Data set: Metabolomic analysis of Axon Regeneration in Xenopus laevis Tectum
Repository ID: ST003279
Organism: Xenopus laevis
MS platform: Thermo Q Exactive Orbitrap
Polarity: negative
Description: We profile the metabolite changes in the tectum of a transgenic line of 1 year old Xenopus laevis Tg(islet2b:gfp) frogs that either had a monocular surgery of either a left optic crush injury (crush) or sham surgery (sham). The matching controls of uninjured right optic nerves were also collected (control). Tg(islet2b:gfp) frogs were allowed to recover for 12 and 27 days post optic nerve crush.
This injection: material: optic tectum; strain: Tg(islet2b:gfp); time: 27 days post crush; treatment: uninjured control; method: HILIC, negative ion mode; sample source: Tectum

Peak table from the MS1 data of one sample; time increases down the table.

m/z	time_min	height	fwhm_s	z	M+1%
108.9008	3.08	3.6e3	18	-	-
400.9097	3.08	3.6e3	13	-	-
216.8768	3.08	3.5e3	14	-	-
145.9408	3.08	3.4e3	14	-	-
243.7957	3.08	3.4e3	13	-	-
254.0123	3.08	3.2e3	16	-	-
135.9119	3.08	3.2e3	14	-	-
267.8484	3.08	2.9e3	13	-	-
161.8750	3.08	2.9e3	25	-	-
143.8642	3.08	2.9e3	17	-	-
502.7145	3.08	2.8e3	28	-	-
409.1916	3.08	2.6e3	14	-	-
468.8972	3.08	2.6e3	16	-	-
309.0668	3.08	2.4e3	21	-	-
335.9986	3.08	2.2e3	36	-	-
247.7898	3.08	1.7e3	21	-	-
305.9635	3.10	4.2e4	13	1	12
200.1189	3.10	3.9e4	18	1	11
142.8957	3.10	3.8e4	6	-	-
139.0010	3.10	3.8e4	15	-	-
386.0750	3.10	3.6e4	17	-	-
148.0065	3.10	3.5e4	18	-	-
159.8686	3.10	2.9e4	18	-	-
173.0844	3.10	2.6e4	15	-	-
125.8992	3.10	2.6e4	18	-	-
144.9909	3.10	2.5e4	54	-	-
437.6877	3.10	2.3e4	18	-	-
186.0014	3.10	2.2e4	15	-	-
178.8149	3.10	2.2e4	18	-	-
189.9311	3.10	1.8e4	13	-	-
176.8167	3.10	1.8e4	13	-	-
235.9261	3.10	1.6e4	16	-	-
153.9913	3.10	1.6e4	39	-	-
164.0040	3.10	1.5e4	10	-	-
250.1118	3.10	1.5e4	13	1	12
300.0971	3.10	1.5e4	15	-	-
146.9378	3.10	1.5e4	7	-	-
309.9586	3.10	1.3e4	18	-	-
228.9940	3.10	1.3e4	25	-	-
241.7578	3.10	1.2e4	13	-	-
418.0813	3.10	1.2e4	32	1	23
445.6757	3.10	1.2e4	13	-	-
191.8546	3.10	1.2e4	18	-	-
218.8169	3.10	1.2e4	13	-	-
298.0967	3.10	1.2e4	18	-	-
191.0000	3.10	1.1e4	20	-	-
467.7160	3.10	1.1e4	4	-	-
232.1090	3.10	1.0e4	13	-	-
236.0959	3.10	9.8e3	18	-	-
215.8682	3.10	9.4e3	6	-	-
214.8796	3.10	9.4e3	8	-	-
192.9284	3.10	9.3e3	6	-	-
270.0654	3.10	9.3e3	14	-	-
126.9349	3.10	9.1e3	18	-	-
152.9246	3.10	8.5e3	12	-	-
471.7099	3.10	7.5e3	5	-	-
162.9021	3.10	7.5e3	15	-	-
249.0994	3.10	7.1e3	13	-	-
231.0709	3.10	7.0e3	16	-	-
277.1308	3.10	7.0e3	9	-	-
121.0033	3.10	6.9e3	32	-	-
182.9880	3.10	6.3e3	29	-	-
225.8971	3.10	5.7e3	13	-	-
257.0468	3.10	5.7e3	6	-	-
209.0614	3.10	5.7e3	14	-	-
224.8267	3.10	5.6e3	8	-	-
171.8703	3.10	5.4e3	13	-	-
258.9161	3.10	5.4e3	19	-	-
452.9235	3.10	5.2e3	7	-	-
224.0772	3.10	5.1e3	9	-	-
249.9421	3.10	4.8e3	13	-	-
318.0874	3.10	4.8e3	14	-	-
300.0315	3.10	4.4e3	27	-	-
408.1794	3.10	4.3e3	21	-	-
174.8643	3.10	4.2e3	15	-	-
219.0904	3.10	4.2e3	13	-	-
310.7336	3.10	4.1e3	6	-	-
131.0353	3.10	4.1e3	14	-	-
172.9406	3.10	4.0e3	9	-	-
272.0625	3.10	4.0e3	15	-	-
181.8369	3.10	3.9e3	21	-	-
245.9474	3.10	3.9e3	21	-	-
117.0183	3.10	3.9e3	8	-	-
179.8397	3.10	3.8e3	16	-	-
411.6533	3.10	3.8e3	27	-	-
163.9849	3.10	3.8e3	16	-	-
447.6728	3.10	3.8e3	8	-	-
436.0718	3.10	3.7e3	19	-	-
212.8344	3.10	3.7e3	12	-	-
423.2076	3.10	3.7e3	15	-	-
245.7928	3.10	3.6e3	17	-	-
208.8265	3.10	3.6e3	25	-	-
252.0143	3.10	3.6e3	17	-	-
518.0748	3.10	3.5e3	34	-	-
395.1761	3.10	3.5e3	17	-	-
346.1871	3.10	3.2e3	36	-	-
275.8799	3.10	3.1e3	13	-	-
415.6473	3.10	3.1e3	15	-	-
209.0039	3.10	2.9e3	29	-	-
87.7120	3.10	2.6e3	28	-	-
190.9967	3.10	2.6e3	27	-	-
124.9540	3.10	2.5e3	17	-	-
121.9430	3.10	2.3e3	12	-	-
230.9860	3.10	2.3e3	91	-	-
227.8943	3.10	2.3e3	13	-	-
191.9303	3.10	2.2e3	13	-	-
117.0196	3.10	2.2e3	35	-	-
297.1533	3.10	2.1e3	13	-	-
174.9553	3.10	2.0e3	5	-	-
144.0557	3.10	1.9e3	13	-	-
296.9978	3.10	1.8e3	8	-	-
68.9944	3.12	3.7e4	12	-	-
177.8649	3.12	3.0e4	61	-	-
158.8700	3.12	1.2e4	13	-	-
127.8963	3.12	9.4e3	17	-	-
181.8603	3.12	7.9e3	14	-	-
139.8960	3.12	6.0e3	19	-	-
438.2436	3.12	4.0e3	14	-	-
296.9817	3.12	3.8e3	60	-	-
329.1316	3.12	3.7e3	17	-	-
87.7143	3.12	3.2e3	6	-	-
432.0968	3.12	2.6e3	32	-	-
245.7524	3.12	2.6e3	36	-	-
267.7482	3.12	2.2e3	14	-	-
315.1159	3.12	2.2e3	17	-	-
91.8757	3.12	2.1e3	43	-	-
194.9881	3.14	2.2e4	29	-	-
227.7937	3.14	2.0e4	17	1	13
125.8981	3.14	1.8e4	13	-	-
91.0041	3.14	1.3e4	4	-	-
244.8068	3.14	1.2e4	8	-	-
287.0783	3.14	5.9e3	28	-	-
312.7315	3.14	5.4e3	5	-	-
180.8129	3.14	4.8e3	18	-	-
164.8992	3.14	4.7e3	35	-	-
314.7294	3.14	4.0e3	8	-	-
217.8653	3.14	3.9e3	17	-	-
237.7954	3.14	2.8e3	10	-	-
280.9087	3.14	2.5e3	13	-	-
201.8970	3.14	2.4e3	13	-	-
148.9057	3.14	2.3e3	10	-	-
213.8026	3.14	2.0e3	12	-	-
435.6923	3.14	1.9e3	26	-	-
239.7931	3.14	1.6e3	10	-	-
504.7114	3.15	4.9e3	32	-	-
160.8685	3.15	4.5e3	6	-	-
222.8296	3.15	3.5e3	17	-	-
273.8275	3.15	3.3e3	15	-	-
214.8326	3.15	3.0e3	25	-	-
189.8917	3.15	2.8e3	14	-	-
192.0508	3.15	2.3e3	13	-	-
120.9267	3.15	2.1e3	10	-	-
237.0993	3.15	2.0e3	9	-	-
512.2957	3.15	1.7e3	23	-	-
167.8359	3.17	2.5e4	18	-	-
212.8821	3.17	2.5e3	10	-	-
68.9944	3.19	3.2e4	8	-	-
195.8056	3.19	1.3e4	15	-	-
105.9593	3.19	1.3e4	8	-	-
110.9989	3.19	1.2e4	69	-	-
506.7081	3.19	6.8e3	17	-	-
141.8671	3.19	6.7e3	14	-	-
128.9319	3.19	6.4e3	28	-	-
508.7052	3.19	5.1e3	17	-	-
236.0807	3.19	4.9e3	19	-	-
131.9893	3.19	4.7e3	18	-	-
195.8171	3.19	4.1e3	8	-	-
288.0879	3.19	3.8e3	7	-	-
163.9074	3.19	3.2e3	17	-	-
789.4053	3.19	3.1e3	16	-	-
232.7639	3.19	2.7e3	10	-	-
287.1516	3.19	2.7e3	19	-	-
199.8109	3.19	2.7e3	14	-	-
197.9628	3.19	2.5e3	8	-	-
156.8727	3.19	2.3e3	8	-	-
993.5025	3.19	2.1e3	17	-	-
202.8693	3.19	2.1e3	9	-	-
132.0194	3.19	1.9e3	43	-	-
266.7984	3.19	1.9e3	16	-	-
142.8957	3.20	2.6e4	16	-	-
107.9927	3.20	2.4e4	19	-	-
468.0779	3.20	2.0e3	19	-	-
105.0182	3.22	8.3e3	5	-	-
264.1356	3.22	2.1e3	8	-	-
188.8970	3.22	2.0e3	13	-	-
185.8651	3.24	8.0e3	18	-	-
182.8994	3.24	2.7e3	37	-	-
186.1031	3.26	3.3e4	5	-	-
135.9700	3.26	1.6e4	10	-	-
248.8871	3.26	5.6e3	18	-	-
368.0843	3.26	4.7e3	25	-	-
452.6801	3.26	4.5e3	4	-	-
162.8418	3.26	3.6e3	8	-	-
510.7022	3.26	3.1e3	4	-	-
302.0285	3.26	2.6e3	35	-	-
418.6057	3.26	2.5e3	9	-	-
204.7912	3.26	2.2e3	7	-	-
218.9865	3.26	1.9e3	9	-	-
299.1000	3.26	1.7e3	14	-	-
508.7238	3.26	1.5e3	17	-	-
